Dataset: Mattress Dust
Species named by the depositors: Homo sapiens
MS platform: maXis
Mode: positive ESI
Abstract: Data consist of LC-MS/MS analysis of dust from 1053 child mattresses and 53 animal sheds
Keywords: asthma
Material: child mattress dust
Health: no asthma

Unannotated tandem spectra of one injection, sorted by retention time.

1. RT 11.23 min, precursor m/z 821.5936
133.0884 1
821.5951 100

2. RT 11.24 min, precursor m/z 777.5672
133.0840 1
184.0733 1
777.5667 100

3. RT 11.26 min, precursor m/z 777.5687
177.1107 1
184.0716 1
777.5698 100

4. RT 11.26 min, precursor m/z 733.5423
731.5287 1
733.5430 100

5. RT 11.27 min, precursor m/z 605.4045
151.0843 6
602.4645 13
603.4664 7
605.4038 100

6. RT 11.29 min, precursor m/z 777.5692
184.0750 10
777.5696 100

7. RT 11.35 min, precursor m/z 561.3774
173.0979 7
281.2954 20
282.2789 13
289.1636 6
333.1861 5
559.4393 4
561.3774 100

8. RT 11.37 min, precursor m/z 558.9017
281.2944 100
333.1861 46

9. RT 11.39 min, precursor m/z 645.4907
643.4789 9
645.4910 100

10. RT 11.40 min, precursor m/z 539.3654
103.0770 5
177.1095 4
282.2761 5
539.3662 100

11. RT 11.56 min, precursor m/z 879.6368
876.6980 4
879.6383 100

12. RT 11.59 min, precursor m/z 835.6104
832.5745 4
835.6097 100

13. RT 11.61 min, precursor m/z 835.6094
832.5690 6
835.6105 100

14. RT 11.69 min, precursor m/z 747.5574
744.5462 2
745.3975 2
747.5568 100

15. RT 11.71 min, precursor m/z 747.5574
744.5288 2
745.5281 3
747.5567 100

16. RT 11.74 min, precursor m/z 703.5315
703.5306 100

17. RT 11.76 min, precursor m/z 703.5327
700.5012 4
701.5095 5
703.5323 100

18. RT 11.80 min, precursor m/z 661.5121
309.2834 3
659.5065 100
661.5087 14

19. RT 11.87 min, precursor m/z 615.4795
613.4511 5
615.4788 100

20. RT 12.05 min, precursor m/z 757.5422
227.1981 5
757.5428 100

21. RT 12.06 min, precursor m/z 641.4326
283.2633 9
333.1903 5
576.4874 5
641.4341 100

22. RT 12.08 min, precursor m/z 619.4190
199.1698 6
619.4200 100

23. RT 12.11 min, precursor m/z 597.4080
147.1018 5
597.4060 100

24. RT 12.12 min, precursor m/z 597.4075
103.0744 6
166.0890 6
333.1931 7
597.4081 100

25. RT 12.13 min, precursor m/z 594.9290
133.0879 63
147.1029 64
151.0839 100
177.1091 66
333.1866 56

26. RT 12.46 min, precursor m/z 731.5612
731.5596 100

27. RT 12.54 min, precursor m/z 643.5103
283.2611 4
643.5121 100

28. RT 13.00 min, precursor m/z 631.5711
631.4984 3
631.5722 100

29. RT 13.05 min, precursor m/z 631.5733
631.5733 100

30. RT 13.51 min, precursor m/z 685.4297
685.4305 100

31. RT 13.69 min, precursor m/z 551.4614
298.3461 6
551.4629 100

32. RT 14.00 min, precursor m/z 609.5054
607.5223 33
609.5047 100
